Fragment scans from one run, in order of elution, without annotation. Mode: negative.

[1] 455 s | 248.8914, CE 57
112.9856 : 100

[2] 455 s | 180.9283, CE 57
112.9856 : 100

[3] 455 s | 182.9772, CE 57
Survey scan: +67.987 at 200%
52.0673 : 36, 77.9010 : 36, 112.9859 : 73, 114.9898 : 100

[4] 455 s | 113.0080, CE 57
59.5259 : 65, 84.9907 : 100, 96.1137 : 66, 97.3097 : 56, 99.2895 : 67, 106.6212 : 64

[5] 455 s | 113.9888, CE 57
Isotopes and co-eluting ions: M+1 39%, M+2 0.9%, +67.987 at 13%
68.0314 : 94, 94.2880 : 90, 111.3164 : 100

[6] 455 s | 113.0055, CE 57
53.8970 : 73, 84.9729 : 100, 86.0191 : 77, 108.1011 : 72

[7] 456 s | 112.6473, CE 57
58.3191 : 52, 62.7901 : 55, 66.0979 : 50, 84.9907 : 100, 86.9508 : 50

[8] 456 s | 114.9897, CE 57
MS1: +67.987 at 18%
57.8362 : 72, 93.9304 : 100, 106.0253 : 74, 111.1777 : 71

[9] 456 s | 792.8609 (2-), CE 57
112.9855 : 100, 180.9731 : 13, 248.9606 : 41, 316.9479 : 51, 384.9354 : 44, 452.9229 : 25, 520.9114 : 13, 588.9019 : 6, 656.8842 : 4

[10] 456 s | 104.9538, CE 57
68.4557 : 93, 77.9918 : 99, 80.9887 : 99, 82.8279 : 100, 94.3991 : 88

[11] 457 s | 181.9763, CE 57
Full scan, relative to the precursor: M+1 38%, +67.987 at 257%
68.0923 : 9, 70.0309 : 9, 104.9240 : 8, 112.9855 : 59, 113.9888 : 100

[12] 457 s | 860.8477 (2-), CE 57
180.9725 : 39, 248.9602 : 70, 316.9475 : 100, 384.9349 : 72, 452.9221 : 61, 520.9108 : 38, 588.8950 : 22, 656.8839 : 13, 724.8611 : 7, 792.8608 : 7

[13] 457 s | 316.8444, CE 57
112.9856 : 100, 180.9729 : 11

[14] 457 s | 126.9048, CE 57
58.6586 : 2, 68.1746 : 2, 78.7734 : 2, 81.2028 : 2, 82.0924 : 2, 126.9049 : 100

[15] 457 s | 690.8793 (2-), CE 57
112.9855 : 100, 180.9729 : 19, 248.9608 : 43, 302.6907 : 7, 316.9472 : 33, 384.9360 : 23, 452.9230 : 13, 520.9084 : 10

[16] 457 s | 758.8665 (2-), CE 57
112.9855 : 100, 180.9735 : 16, 248.9606 : 32, 316.9472 : 21, 384.9329 : 16, 452.9207 : 12, 520.9101 : 15, 588.8981 : 9, 656.8868 : 6, 724.8699 : 4

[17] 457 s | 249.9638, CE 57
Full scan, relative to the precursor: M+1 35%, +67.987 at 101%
112.9856 : 100, 113.9889 : 98, 181.9760 : 5

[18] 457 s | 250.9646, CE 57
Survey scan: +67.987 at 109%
69.9057 : 9, 82.9777 : 9, 83.9961 : 9, 112.9855 : 99, 114.9897 : 100, 238.1445 : 10

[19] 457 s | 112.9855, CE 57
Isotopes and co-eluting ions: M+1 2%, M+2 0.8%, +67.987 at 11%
72.8308 : 93, 104.9208 : 100

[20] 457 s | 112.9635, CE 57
56.7324 : 59, 57.5937 : 44, 65.7428 : 44, 69.1357 : 48, 70.9381 : 42, 75.0338 : 45, 83.2112 : 43, 84.9908 : 100, 85.7660 : 47, 106.7097 : 44

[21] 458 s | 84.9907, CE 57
57.7306 : 82, 59.2276 : 73, 62.6504 : 78, 66.4700 : 83, 68.8592 : 100

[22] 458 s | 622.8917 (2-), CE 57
112.9857 : 100, 151.9727 : 9, 159.7436 : 9, 180.9727 : 21, 201.1727 : 9, 248.9603 : 38, 316.9484 : 24, 384.9347 : 14, 452.9266 : 10, 464.1156 : 10

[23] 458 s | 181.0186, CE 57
112.9855 : 100

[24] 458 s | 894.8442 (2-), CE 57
180.9722 : 72, 248.9598 : 100, 316.9463 : 73, 384.9349 : 36, 452.9213 : 44, 520.9119 : 47, 588.8956 : 52, 656.8851 : 42, 724.8712 : 45, 792.8548 : 23

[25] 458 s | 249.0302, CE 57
112.9856 : 100

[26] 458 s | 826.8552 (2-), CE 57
180.9727 : 51, 248.9601 : 100, 316.9470 : 76, 384.9339 : 52, 452.9228 : 69, 520.9114 : 44, 588.8941 : 44, 656.8843 : 30, 724.8707 : 21, 792.8601 : 12

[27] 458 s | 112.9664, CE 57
84.9905 : 100

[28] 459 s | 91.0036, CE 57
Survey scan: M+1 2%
57.7742 : 99, 60.0917 : 100, 79.3996 : 88

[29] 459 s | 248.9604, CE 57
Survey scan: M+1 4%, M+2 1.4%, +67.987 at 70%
112.9855 : 100

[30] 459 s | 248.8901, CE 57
112.9856 : 100, 180.9730 : 3

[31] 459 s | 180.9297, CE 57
112.9855 : 100

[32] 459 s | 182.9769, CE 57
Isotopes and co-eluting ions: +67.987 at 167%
114.9899 : 100, 118.4407 : 30, 133.4762 : 36

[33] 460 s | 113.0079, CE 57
55.0478 : 27, 66.8393 : 37, 84.9906 : 100, 103.3991 : 37

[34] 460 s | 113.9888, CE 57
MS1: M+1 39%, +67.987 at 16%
55.9630 : 74, 88.0434 : 100, 97.9103 : 87, 98.0532 : 78

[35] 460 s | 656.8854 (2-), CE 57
112.9855 : 100, 180.9728 : 11, 248.9604 : 64, 316.9477 : 59, 384.9355 : 22, 452.9226 : 7

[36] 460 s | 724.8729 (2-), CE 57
112.9855 : 100, 180.9731 : 10, 248.9604 : 30, 316.9477 : 45, 384.9353 : 24, 452.9232 : 10, 520.9118 : 4

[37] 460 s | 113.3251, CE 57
68.1734 : 92, 83.4811 : 93, 106.1923 : 100

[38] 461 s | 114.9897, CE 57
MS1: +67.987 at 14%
73.7841 : 95, 76.2309 : 96, 91.0821 : 100

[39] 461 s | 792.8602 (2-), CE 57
112.9855 : 100, 180.9730 : 11, 248.9605 : 31, 316.9479 : 38, 384.9353 : 32, 452.9225 : 20, 520.9112 : 10, 588.8947 : 5

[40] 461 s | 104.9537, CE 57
54.0370 : 100

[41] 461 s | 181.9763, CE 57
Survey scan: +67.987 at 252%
77.5330 : 12, 93.8813 : 11, 97.2804 : 12, 111.5698 : 12, 112.9855 : 35, 113.9891 : 100, 118.2404 : 11, 130.6462 : 15

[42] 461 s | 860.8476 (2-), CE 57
180.9727 : 32, 248.9602 : 63, 316.9476 : 100, 384.9354 : 76, 452.9224 : 72, 520.9097 : 43, 588.8968 : 22, 656.8832 : 12, 724.8729 : 12, 792.8530 : 9

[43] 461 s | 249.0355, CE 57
112.9856 : 100

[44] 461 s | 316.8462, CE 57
112.9855 : 100, 180.9728 : 10

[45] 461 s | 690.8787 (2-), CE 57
112.9855 : 100, 180.9732 : 11, 248.9608 : 29, 302.6972 : 5, 316.9478 : 23, 384.9350 : 18, 452.9214 : 9, 520.9084 : 11, 588.8969 : 5

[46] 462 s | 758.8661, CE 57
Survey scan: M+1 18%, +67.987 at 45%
73.9470 : 5, 112.9856 : 100, 180.9734 : 12, 230.8301 : 5, 248.9596 : 32, 316.9484 : 18, 384.9375 : 11, 442.4243 : 5, 520.9112 : 7, 586.7032 : 5

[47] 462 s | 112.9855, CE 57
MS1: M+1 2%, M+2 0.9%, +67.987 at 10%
52.0481 : 73, 76.9884 : 91, 85.0269 : 100, 104.9162 : 85

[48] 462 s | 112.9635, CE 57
55.3380 : 65, 59.1617 : 77, 65.7673 : 74, 75.9840 : 90, 77.0275 : 85, 84.2079 : 69, 84.9902 : 100

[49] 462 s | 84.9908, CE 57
69.3122 : 87, 75.1798 : 100

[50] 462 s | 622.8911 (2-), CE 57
112.9854 : 100, 180.9741 : 13, 216.6156 : 33, 248.9606 : 34, 275.1039 : 9, 275.6207 : 13, 302.6924 : 12, 316.9483 : 26, 513.4664 : 10, 930.1071 : 12

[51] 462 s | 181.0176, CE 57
112.9856 : 100

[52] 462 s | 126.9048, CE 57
55.5272 : 3, 62.2617 : 3, 69.9190 : 3, 83.2955 : 3, 84.5117 : 3, 126.9049 : 100

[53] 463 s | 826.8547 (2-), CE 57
180.9727 : 56, 248.9601 : 100, 316.9478 : 56, 384.9377 : 44, 452.9223 : 39, 520.9086 : 47, 588.9017 : 33, 656.8863 : 28, 724.8745 : 27, 792.8605 : 14

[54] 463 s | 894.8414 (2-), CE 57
180.9732 : 45, 248.9607 : 100, 316.9475 : 51, 384.9353 : 32, 452.9221 : 23, 520.9100 : 24, 588.9058 : 31, 656.8836 : 29, 724.8766 : 27, 792.8583 : 28

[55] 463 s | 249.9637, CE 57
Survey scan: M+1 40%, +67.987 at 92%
97.6003 : 4, 112.9857 : 100, 113.9889 : 98, 248.1778 : 4

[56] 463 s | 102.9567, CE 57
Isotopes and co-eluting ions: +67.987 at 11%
52.3212 : 100, 60.1250 : 86, 88.0973 : 92, 89.7589 : 93

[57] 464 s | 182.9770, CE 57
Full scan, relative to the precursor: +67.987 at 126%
50.7762 : 28, 52.0630 : 27, 64.1054 : 26, 93.5927 : 27, 112.9857 : 39, 114.9899 : 100, 128.4968 : 27

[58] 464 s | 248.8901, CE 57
112.9856 : 100

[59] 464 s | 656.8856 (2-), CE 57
112.9856 : 100, 180.9728 : 12, 248.9605 : 79, 316.9478 : 65, 384.9354 : 26, 452.9229 : 7

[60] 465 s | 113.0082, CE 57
56.8925 : 41, 62.4477 : 40, 63.7797 : 39, 66.7931 : 44, 84.9907 : 100

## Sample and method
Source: Homo sapiens; Rickettsia parkeri
Acquired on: Thermo Q Exactive HF hybrid Orbitrap
Treatment: Rickettsia parkeri infection
Strain: A549
Time: 4 days
Material: A549 cells
Sample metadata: genotype: Rickettsia parkeri & human
Dataset: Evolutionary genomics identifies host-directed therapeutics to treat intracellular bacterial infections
